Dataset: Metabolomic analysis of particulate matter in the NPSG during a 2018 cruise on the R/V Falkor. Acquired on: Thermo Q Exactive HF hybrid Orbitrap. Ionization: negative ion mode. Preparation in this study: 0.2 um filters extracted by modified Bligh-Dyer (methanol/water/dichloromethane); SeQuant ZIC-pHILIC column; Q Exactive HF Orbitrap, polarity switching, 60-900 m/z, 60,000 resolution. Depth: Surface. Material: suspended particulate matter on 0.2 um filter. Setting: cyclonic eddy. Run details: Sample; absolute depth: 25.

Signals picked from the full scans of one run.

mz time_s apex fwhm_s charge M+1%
134.981 951 8.4e5 332 - -
133.984 956 8.4e5 344 - -
96.959 959 1.6e6 5 - -
94.979 960 1.7e6 14 - -
68.013 961 8.5e5 7 - -
61.001 963 7.7e5 9 - -
96.959 964 1.3e6 7 - -
60.983 969 1.0e6 13 - -
96.959 970 1.5e6 37 - -
106.040 971 7.9e6 4 1 6
107.035 971 2.7e6 11 - -
109.040 971 2.6e6 4 - -
83.024 971 2.3e6 4 - -
91.029 971 1.4e6 5 - -
145.051 971 1.2e6 6 - -
68.013 971 9.7e5 4 - -
148.051 971 8.5e5 10 - -
65.013 971 8.1e5 5 - -
92.024 971 7.8e5 4 - -
105.045 971 7.5e5 9 - -
82.029 971 7.1e5 11 - -
131.035 971 6.8e5 4 - -
120.056 971 6.6e5 5 - -
94.979 972 1.6e6 9 - -
94.979 982 1.8e6 7 - -
74.993 983 9.2e6 382 - -
60.983 985 1.1e6 13 - -
94.979 988 1.7e6 16 - -
60.983 988 1.0e6 5 - -
61.001 988 6.6e5 7 - -
61.001 991 1.1e6 38 - -
68.013 994 6.9e5 12 - -
65.013 994 6.5e5 7 - -
107.035 995 2.7e6 6 - -
145.051 995 1.2e6 6 - -
148.051 995 7.9e5 6 - -
131.035 995 6.5e5 6 - -
94.979 1004 1.7e6 5 - -
60.983 1008 1.0e6 16 - -
94.979 1009 1.5e6 15 - -
131.035 1019 7.1e5 5 - -
107.035 1020 3.1e6 8 - -
83.024 1020 2.0e6 15 - -
68.013 1020 8.7e5 9 - -
136.051 1020 7.9e5 21 - -
122.035 1020 7.5e5 5 - -
134.035 1020 6.5e5 5 - -
91.029 1026 1.4e6 40 - -
92.024 1026 8.3e5 12 - -
120.056 1026 7.2e5 15 - -
82.029 1028 8.3e5 12 - -
94.979 1031 1.5e6 12 - -
60.983 1034 1.0e6 8 - -
94.979 1036 1.4e6 4 - -
148.961 1036 9.7e5 358 - -
61.001 1036 9.2e5 9 - -
94.979 1039 1.6e6 7 - -
60.983 1040 1.0e6 8 - -
60.967 1040 7.0e5 6 - -
94.979 1049 1.5e6 7 - -
60.983 1052 1.0e6 18 - -
94.979 1056 1.6e6 16 - -
156.012 1058 1.4e6 650 - -
76.990 1059 1.6e6 348 - -
75.993 1067 1.3e6 377 - -
62.996 1068 6.3e6 718 - -
61.002 1070 7.7e5 5 - -
60.983 1071 9.3e5 17 - -
94.979 1072 1.4e6 8 - -
61.001 1077 1.1e6 50 - -
83.024 1079 3.1e6 4 - -
109.040 1079 2.7e6 5 - -
91.029 1079 1.3e6 5 - -
68.013 1079 1.3e6 4 - -
65.013 1079 1.0e6 4 - -
82.029 1079 9.0e5 4 - -
92.024 1079 8.8e5 5 - -
148.051 1079 8.2e5 5 - -
122.035 1079 7.1e5 5 - -
60.983 1089 1.1e6 32 - -
61.001 1092 7.8e5 5 - -
131.035 1092 6.3e5 5 - -
107.035 1096 2.5e6 20 - -
94.979 1098 1.4e6 17 - -
65.013 1111 7.4e5 6 - -
66.009 1111 7.3e5 6 - -
60.983 1115 1.0e6 18 - -
131.035 1116 7.4e5 4 - -
60.983 1121 9.7e5 5 - -
109.040 1122 1.9e6 24 - -
122.035 1122 7.7e5 13 - -
61.001 1139 1.0e6 21 - -
90.970 1140 4.2e6 373 - -
94.979 1166 1.4e6 21 - -
135.944 1166 7.1e5 38 - -
122.035 1166 6.6e5 6 - -
100.984 1168 8.3e5 41 - -
60.983 1170 1.0e6 10 - -
94.979 1172 1.4e6 16 - -
60.983 1174 1.0e6 8 - -
